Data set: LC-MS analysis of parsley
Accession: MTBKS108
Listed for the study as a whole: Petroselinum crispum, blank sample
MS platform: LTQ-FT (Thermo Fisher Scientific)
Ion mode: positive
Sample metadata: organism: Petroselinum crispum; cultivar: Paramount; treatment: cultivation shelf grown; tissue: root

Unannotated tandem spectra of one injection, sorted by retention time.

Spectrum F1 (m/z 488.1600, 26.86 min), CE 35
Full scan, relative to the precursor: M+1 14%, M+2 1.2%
m/z  интенсивность
231.013  20
248.962  100
263.319  1
294.698  2
323.269  2
341.209  67
359.092  11
406.227  20
407.004  38
413.082  6
424.739  68
443.786  1
470.258  5
470.986  3

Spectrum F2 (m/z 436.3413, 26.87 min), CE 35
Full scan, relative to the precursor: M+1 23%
m/z  интенсивность
228.261  2
236.052  2
242.079  2
266.845  2
278.990  2
307.143  9
334.833  3
339.860  2
361.258  2
391.177  100
392.203  2
405.084  2
417.022  4
418.204  5

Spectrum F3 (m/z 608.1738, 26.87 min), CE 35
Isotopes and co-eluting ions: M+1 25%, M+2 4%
m/z  интенсивность
317.035  32
446.221  100
479.037  8
533.077  2
590.171  4

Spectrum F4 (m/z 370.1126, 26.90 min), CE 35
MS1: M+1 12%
m/z  интенсивность
162.020  3
190.021  10
208.079  100
289.053  2
294.788  2
324.234  2
347.986  1
351.131  2
352.116  7

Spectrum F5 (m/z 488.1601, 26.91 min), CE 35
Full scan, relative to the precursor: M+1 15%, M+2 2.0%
m/z  интенсивность
231.001  9
248.978  100
341.269  53
359.113  9
373.303  3
388.718  2
406.220  15
406.938  45
413.234  4
424.102  7
424.822  65
469.692  3
470.391  2
471.196  3

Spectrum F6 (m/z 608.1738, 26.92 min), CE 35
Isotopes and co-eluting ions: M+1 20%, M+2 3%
m/z  интенсивность
317.137  21
318.123  14
427.070  2
427.984  1
446.099  61
447.147  100
479.137  3
480.164  9
534.335  2
589.985  2
591.272  4

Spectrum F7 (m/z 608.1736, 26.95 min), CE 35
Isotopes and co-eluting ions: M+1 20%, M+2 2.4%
m/z  интенсивность
317.134  20
318.114  21
427.145  1
446.118  61
447.220  100
479.113  6
480.160  9
533.159  1
534.227  3
573.263  1
590.281  1
591.138  4

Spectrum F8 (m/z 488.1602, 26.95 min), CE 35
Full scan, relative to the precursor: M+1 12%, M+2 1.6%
m/z  интенсивность
231.078  16
248.970  100
295.084  9
341.204  43
359.107  7
373.038  2
388.411  2
402.440  3
406.161  22
406.957  51
413.383  4
424.720  79
426.088  2
470.366  4

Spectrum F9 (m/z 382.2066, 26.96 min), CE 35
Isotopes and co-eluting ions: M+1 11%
m/z  интенсивность
149.034  87
166.829  100
213.027  34
253.218  12
293.023  87
307.304  40
319.062  12
328.832  37
341.064  17
346.846  12
363.366  39
364.361  77
365.222  18
367.857  11

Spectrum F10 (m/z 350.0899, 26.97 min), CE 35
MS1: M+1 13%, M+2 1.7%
m/z  интенсивность
169.960  11
188.015  100
303.849  3
332.237  3
341.046  3

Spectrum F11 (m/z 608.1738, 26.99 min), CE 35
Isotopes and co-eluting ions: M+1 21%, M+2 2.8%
m/z  интенсивность
317.111  23
318.157  18
371.261  1
428.203  1
446.145  70
447.167  100
479.020  7
480.156  9
534.196  1
590.326  1
591.218  3

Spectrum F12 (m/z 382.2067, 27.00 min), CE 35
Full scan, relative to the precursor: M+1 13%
m/z  интенсивность
149.022  33
167.004  76
213.157  27
220.056  16
253.010  11
293.175  39
310.776  21
318.014  11
329.059  41
337.262  14
346.871  13
364.001  100
364.958  22
373.328  12

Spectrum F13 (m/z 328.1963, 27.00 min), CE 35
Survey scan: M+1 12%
m/z  интенсивность
102.949  9
120.971  100
145.120  2
211.952  3
225.227  2
229.250  4
239.110  3
252.057  2
271.313  2
282.785  11
283.711  5
286.910  4
309.241  4
310.134  25

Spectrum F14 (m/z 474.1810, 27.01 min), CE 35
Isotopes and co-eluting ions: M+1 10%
m/z  интенсивность
230.891  6
248.985  9
339.109  3
342.339  2
359.272  5
370.141  3
374.761  20
393.033  57
409.389  2
410.400  31
411.028  100
427.983  2
455.121  2
456.299  14

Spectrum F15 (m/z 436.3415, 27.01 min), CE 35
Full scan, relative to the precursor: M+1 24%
m/z  интенсивность
255.947  2
272.217  3
307.138  2
315.824  2
360.862  1
370.291  2
374.211  2
376.698  3
382.227  1
391.027  100
401.057  2
412.459  2
418.207  5
419.181  4

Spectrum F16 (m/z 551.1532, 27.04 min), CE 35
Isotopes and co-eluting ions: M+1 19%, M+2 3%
m/z  интенсивность
170.972  4
260.043  9
389.103  100
533.099  5

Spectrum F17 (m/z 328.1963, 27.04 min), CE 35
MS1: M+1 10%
m/z  интенсивность
103.027  3
120.930  100
165.088  1
166.073  1
195.120  2
215.908  1
239.276  1
244.965  1
252.167  2
253.141  2
282.874  8
287.009  7
309.887  13
321.685  2

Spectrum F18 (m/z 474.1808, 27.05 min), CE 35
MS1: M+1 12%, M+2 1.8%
m/z  интенсивность
230.949  8
248.971  6
342.311  1
355.737  1
374.113  1
374.871  9
383.259  1
385.947  1
393.030  33
410.923  100
455.322  2
456.138  6
465.274  1

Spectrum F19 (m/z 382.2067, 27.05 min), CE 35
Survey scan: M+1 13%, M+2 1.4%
m/z  интенсивность
149.137  61
166.102  17
166.976  51
220.240  50
250.019  17
293.096  92
328.984  50
335.017  17
363.403  32
364.149  100
365.123  42
366.223  23
367.011  19
373.063  64

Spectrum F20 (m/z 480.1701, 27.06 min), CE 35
m/z  интенсивность
168.959  33
193.162  11
234.952  20
246.973  9
265.054  48
283.045  8
294.901  14
300.763  29
318.178  28
348.187  12
394.146  13
435.357  79
436.320  100
462.234  46

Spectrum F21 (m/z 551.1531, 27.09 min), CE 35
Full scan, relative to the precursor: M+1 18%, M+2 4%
m/z  интенсивность
170.990  5
260.109  8
389.129  100
422.072  2
515.084  2
533.286  4

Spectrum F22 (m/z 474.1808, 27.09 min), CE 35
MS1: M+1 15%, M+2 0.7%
m/z  интенсивность
230.993  5
248.931  6
374.919  14
392.895  43
402.974  1
410.831  100
411.687  2
429.455  1
456.293  7

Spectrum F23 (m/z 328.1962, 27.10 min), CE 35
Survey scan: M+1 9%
m/z  интенсивность
102.988  4
120.908  100
204.025  1
217.086  2
229.100  2
238.127  2
253.109  1
257.276  2
264.225  1
270.238  1
283.253  3
286.790  5
299.348  4
310.171  21

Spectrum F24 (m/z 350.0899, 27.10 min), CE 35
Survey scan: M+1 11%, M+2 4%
m/z  интенсивность
170.031  14
187.969  100

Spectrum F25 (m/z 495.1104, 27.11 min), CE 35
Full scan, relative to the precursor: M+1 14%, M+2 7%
m/z  интенсивность
308.139  1
319.149  10
332.208  2
366.063  2
403.749  1
407.392  1
409.109  2
440.137  1
449.544  1
451.218  100
476.850  5
477.489  3

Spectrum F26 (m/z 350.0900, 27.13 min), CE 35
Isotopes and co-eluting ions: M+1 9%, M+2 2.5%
m/z  интенсивность
170.000  12
188.006  100

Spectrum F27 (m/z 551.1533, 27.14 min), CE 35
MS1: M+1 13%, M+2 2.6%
m/z  интенсивность
170.950  5
260.115  11
389.169  100
422.026  2
431.257  1
515.268  2
533.254  4

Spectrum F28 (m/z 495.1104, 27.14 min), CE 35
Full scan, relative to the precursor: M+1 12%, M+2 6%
m/z  интенсивность
306.321  1
319.134  8
321.152  1
329.390  1
365.359  1
379.119  2
404.675  1
451.212  100
457.214  2
476.251  2
477.348  4

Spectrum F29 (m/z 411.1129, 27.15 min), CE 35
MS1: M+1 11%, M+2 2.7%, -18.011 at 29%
m/z  интенсивность
213.059  8
218.953  6
222.992  8
231.108  6
249.001  7
292.989  6
310.356  5
354.108  6
365.147  13
367.212  7
375.381  8
381.130  7
393.049  100
402.166  13

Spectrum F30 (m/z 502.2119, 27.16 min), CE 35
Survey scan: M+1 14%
m/z  интенсивность
231.020  24
357.317  14
370.102  14
374.967  21
380.312  11
393.095  100
406.813  14
410.936  29
424.911  22
457.493  13
458.163  12
472.061  19
484.305  38
490.484  31

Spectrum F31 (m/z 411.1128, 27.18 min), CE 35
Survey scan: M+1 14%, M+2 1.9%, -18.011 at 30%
m/z  интенсивность
213.107  13
230.033  7
230.840  8
248.838  5
322.269  4
367.316  7
368.835  5
374.775  14
375.376  4
392.953  100
393.664  10
395.931  4
399.293  7
401.238  4

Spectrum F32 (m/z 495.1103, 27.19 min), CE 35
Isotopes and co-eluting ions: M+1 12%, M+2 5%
m/z  интенсивность
212.096  1
230.076  1
244.107  2
319.318  3
366.214  3
379.317  1
391.313  2
409.262  3
449.302  2
451.145  100
466.970  2
476.204  2
477.411  2

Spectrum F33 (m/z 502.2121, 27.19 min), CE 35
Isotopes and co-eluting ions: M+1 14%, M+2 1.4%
m/z  интенсивность
231.094  100
275.988  12
333.250  17
341.154  10
357.211  27
368.231  11
373.029  11
393.046  95
411.107  20
415.336  10
456.945  11
484.254  28
485.544  12
493.709  13

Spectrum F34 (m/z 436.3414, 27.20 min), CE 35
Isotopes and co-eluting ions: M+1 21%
m/z  интенсивность
238.829  2
248.876  2
252.122  2
274.294  3
289.167  2
305.172  9
330.062  2
336.835  2
353.322  2
369.842  1
391.055  100
418.193  7
422.781  2
427.077  1

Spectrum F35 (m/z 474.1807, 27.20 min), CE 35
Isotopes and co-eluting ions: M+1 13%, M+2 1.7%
m/z  интенсивность
231.190  2
232.022  3
329.262  2
339.925  4
342.971  2
375.940  11
393.094  21
394.037  35
400.212  3
410.383  11
411.007  50
411.987  100
444.136  2
457.260  3

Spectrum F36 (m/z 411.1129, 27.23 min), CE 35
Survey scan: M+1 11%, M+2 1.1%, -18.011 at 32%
m/z  интенсивность
198.952  6
248.955  17
281.179  3
292.188  14
293.997  3
303.281  3
308.081  5
336.220  6
356.906  14
365.177  5
374.296  17
382.375  4
383.335  4
393.005  100

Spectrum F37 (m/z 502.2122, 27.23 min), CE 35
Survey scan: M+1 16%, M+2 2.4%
m/z  интенсивность
212.988  15
231.149  46
249.113  33
272.891  8
336.225  10
356.122  17
369.995  10
375.119  45
393.049  100
407.018  13
411.060  29
441.481  14
474.685  10
484.265  21

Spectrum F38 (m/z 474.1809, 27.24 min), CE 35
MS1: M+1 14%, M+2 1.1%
m/z  интенсивность
230.110  1
231.942  2
248.847  3
308.345  1
360.146  2
375.034  4
375.805  3
393.280  23
394.098  45
410.954  53
411.904  100
457.165  12
458.046  5
466.992  5

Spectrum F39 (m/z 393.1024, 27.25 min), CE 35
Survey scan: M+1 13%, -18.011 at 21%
m/z  интенсивность
127.022  7
148.927  34
149.984  25
167.064  7
168.017  12
230.922  100
279.980  20
304.036  7
305.072  9
311.958  22
346.903  20
374.258  14
375.074  61
383.192  10

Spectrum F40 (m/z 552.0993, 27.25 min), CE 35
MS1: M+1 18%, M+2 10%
m/z  интенсивность
260.052  8
348.049  10
389.176  100
390.061  19
441.948  19
465.971  7
506.144  50
508.463  8
511.088  18
515.103  7
522.271  7
532.931  5
534.373  6
540.225  5

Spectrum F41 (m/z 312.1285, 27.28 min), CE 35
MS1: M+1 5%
m/z  интенсивность
183.085  3
230.968  3
248.865  100
266.108  3
294.084  6
294.874  20

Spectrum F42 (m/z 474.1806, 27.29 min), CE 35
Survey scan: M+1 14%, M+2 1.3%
m/z  интенсивность
232.091  3
248.926  4
342.425  1
343.229  3
375.083  12
376.133  15
393.339  17
394.079  21
410.869  38
411.886  100
434.293  2
439.167  4
439.982  2
457.329  7

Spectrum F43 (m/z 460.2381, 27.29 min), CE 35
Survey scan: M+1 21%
m/z  интенсивность
166.098  100
195.128  11
282.923  5
318.820  6
402.861  5
414.060  8
418.298  14
425.452  5
428.250  7
440.283  8
442.342  14
444.915  13

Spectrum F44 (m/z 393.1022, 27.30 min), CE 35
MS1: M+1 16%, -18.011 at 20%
m/z  интенсивность
127.113  10
148.907  39
150.090  17
166.952  19
210.241  10
231.183  58
260.857  10
275.023  8
280.141  19
339.352  15
347.085  31
357.067  13
370.004  8
375.185  100

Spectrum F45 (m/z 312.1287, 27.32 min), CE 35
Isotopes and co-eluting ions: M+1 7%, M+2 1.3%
m/z  интенсивность
183.040  1
231.025  3
248.899  100
266.106  2
293.203  1
294.107  4
294.845  26

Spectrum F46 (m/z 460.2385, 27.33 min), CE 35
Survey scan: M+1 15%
m/z  интенсивность
166.054  100
178.007  17
195.053  8
212.256  10
233.193  10
253.009  30
258.891  8
295.342  20
320.852  12
370.125  17
401.272  9
416.336  8
425.017  7
442.007  16

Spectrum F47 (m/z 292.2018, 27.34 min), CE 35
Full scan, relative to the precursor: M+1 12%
m/z  интенсивность
188.103  1
204.058  42
218.200  4
221.153  41
235.219  1
274.304  6
275.194  100

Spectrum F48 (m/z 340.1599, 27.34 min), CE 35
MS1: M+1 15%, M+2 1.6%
m/z  интенсивность
173.908  7
192.137  18
203.082  9
241.167  9
259.199  47
264.273  12
295.349  13
304.313  42
305.143  13
308.094  56
318.947  9
322.276  100
323.043  72
331.187  15

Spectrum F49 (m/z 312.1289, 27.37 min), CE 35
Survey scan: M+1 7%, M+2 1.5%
m/z  интенсивность
144.964  1
183.028  1
231.068  3
248.883  100
266.038  2
294.030  2
294.731  25

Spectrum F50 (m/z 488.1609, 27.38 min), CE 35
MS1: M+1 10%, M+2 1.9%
m/z  интенсивность
213.175  4
230.963  39
249.055  22
260.883  4
276.933  51
302.854  7
312.090  4
320.991  4
341.219  20
389.018  28
406.408  7
407.017  63
424.330  19
425.004  100

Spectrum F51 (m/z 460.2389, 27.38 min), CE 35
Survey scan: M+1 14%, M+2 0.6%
m/z  интенсивность
146.975  12
166.056  100
177.993  18
212.118  9
242.118  7
253.060  38
254.258  7
317.264  7
328.081  12
363.328  6
373.295  6
374.262  7
415.424  7
442.389  11

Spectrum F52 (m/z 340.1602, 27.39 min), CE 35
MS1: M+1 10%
m/z  интенсивность
181.186  20
197.081  12
215.194  29
258.228  11
259.285  12
286.129  18
303.767  15
305.161  36
308.198  100
322.212  87
323.069  92
324.146  23
327.762  17
330.929  17

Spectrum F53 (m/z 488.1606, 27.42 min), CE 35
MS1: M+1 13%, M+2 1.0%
m/z  интенсивность
230.958  37
248.936  20
261.021  4
276.907  56
303.023  10
320.837  5
341.176  22
359.191  5
388.964  32
406.308  12
407.064  69
424.307  11
424.943  100
452.942  5

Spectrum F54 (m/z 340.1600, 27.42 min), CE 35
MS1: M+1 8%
m/z  интенсивность
161.139  13
176.925  8
178.006  13
259.096  10
262.803  8
297.020  14
298.979  8
304.247  21
306.110  7
308.087  50
312.290  8
321.226  18
322.240  100
323.267  56

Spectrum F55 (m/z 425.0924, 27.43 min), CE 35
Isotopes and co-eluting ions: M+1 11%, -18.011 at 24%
m/z  интенсивность
129.975  3
213.050  100
230.988  8
249.070  6
292.211  6
307.153  3
310.213  28
334.776  3
349.231  3
379.203  30
389.231  3
406.462  6
407.092  35
413.069  3

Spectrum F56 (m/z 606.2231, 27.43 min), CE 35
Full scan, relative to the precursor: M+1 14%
m/z  интенсивность
349.360  42
355.966  31
430.391  77
458.382  31
459.111  83
471.227  41
473.347  83
477.271  100
493.743  42
498.438  28
562.167  43
588.329  38
589.124  62
596.511  81

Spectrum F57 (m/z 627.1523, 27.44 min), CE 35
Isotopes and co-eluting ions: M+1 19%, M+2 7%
m/z  интенсивность
316.894  28
326.168  51
333.968  54
363.738  54
406.041  31
423.081  28
424.278  28
464.083  26
476.092  100
495.371  51
509.246  52
552.644  31
569.138  59
608.729  55

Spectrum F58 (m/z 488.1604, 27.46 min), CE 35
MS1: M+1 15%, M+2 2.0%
m/z  интенсивность
230.918  45
249.044  19
260.938  7
277.040  61
303.030  14
312.076  5
320.884  9
341.184  31
388.426  6
389.044  32
406.832  89
424.374  34
425.012  100
452.941  8

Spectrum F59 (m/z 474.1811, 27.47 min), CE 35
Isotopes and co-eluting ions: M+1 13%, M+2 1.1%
m/z  интенсивность
180.160  2
231.013  4
247.174  1
248.907  5
342.303  1
374.791  12
392.903  36
410.830  100
455.707  2
456.450  4

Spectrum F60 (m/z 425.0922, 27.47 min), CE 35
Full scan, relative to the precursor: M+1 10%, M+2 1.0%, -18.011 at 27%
m/z  интенсивность
177.086  3
213.077  100
231.017  8
261.131  6
273.263  3
292.275  4
307.143  5
309.269  3
310.228  17
320.773  4
379.175  57
388.974  9
407.003  49
408.137  4
